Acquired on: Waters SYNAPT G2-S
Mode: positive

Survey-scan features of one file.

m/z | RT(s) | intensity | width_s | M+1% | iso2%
130.966 | 15 | 3.2e2 | 11 | - | -
152.081 | 17 | 1.6e2 | 2 | - | -
126.076 | 17 | 1.5e2 | 10 | - | -
138.066 | 17 | 1.4e2 | 19 | - | -
121.072 | 17 | 1.3e2 | 17 | - | -
135.065 | 17 | 1.2e2 | 14 | - | -
229.084 | 18 | 2.2e2 | 17 | - | -
150.092 | 18 | 1.9e2 | 19 | - | -
149.096 | 18 | 1.2e2 | 11 | - | -
141.984 | 22 | 2.2e2 | 19 | - | -
125.096 | 22 | 1.6e2 | 15 | - | -
325.055 | 22 | 1.4e2 | 15 | - | -
218.933 | 22 | 9.4e1 | 13 | - | -
114.959 | 22 | 9.3e1 | 19 | - | -
236.170 | 26 | 1.4e2 | 13 | - | -
165.090 | 26 | 1.2e2 | 15 | - | -
121.101 | 26 | 8.2e1 | 6 | - | -
262.858 | 26 | 1.5e2 | 16 | - | -
140.068 | 27 | 1.6e2 | 14 | - | -
389.812 | 27 | 8.9e1 | 17 | - | -
221.121 | 59 | 3.2e2 | 28 | - | -
138.068 | 59 | 2.8e2 | 28 | - | -
271.107 | 62 | 3.0e2 | 15 | - | -
164.107 | 62 | 1.6e2 | 36 | - | -
157.072 | 70 | 3.0e2 | 28 | - | -
276.180 | 70 | 2.8e2 | 16 | - | -
140.986 | 70 | 1.7e2 | 15 | - | -
197.056 | 79 | 3.1e2 | 16 | - | -
313.078 | 79 | 2.9e2 | 44 | - | -
114.971 | 82 | 2.5e2 | 43 | - | -
187.127 | 90 | 2.8e2 | 47 | - | -
124.956 | 90 | 1.7e2 | 28 | - | -
139.988 | 94 | 2.8e2 | 36 | - | -
221.116 | 94 | 2.2e2 | 47 | - | -
223.205 | 98 | 2.3e2 | 43 | - | -
209.154 | 102 | 3.6e2 | 44 | - | -
169.085 | 150 | 3.6e2 | 40 | - | -
182.058 | 163 | 3.5e2 | 61 | - | -
111.044 | 163 | 3.1e2 | 45 | - | -
275.129 | 167 | 3.5e2 | 28 | - | -
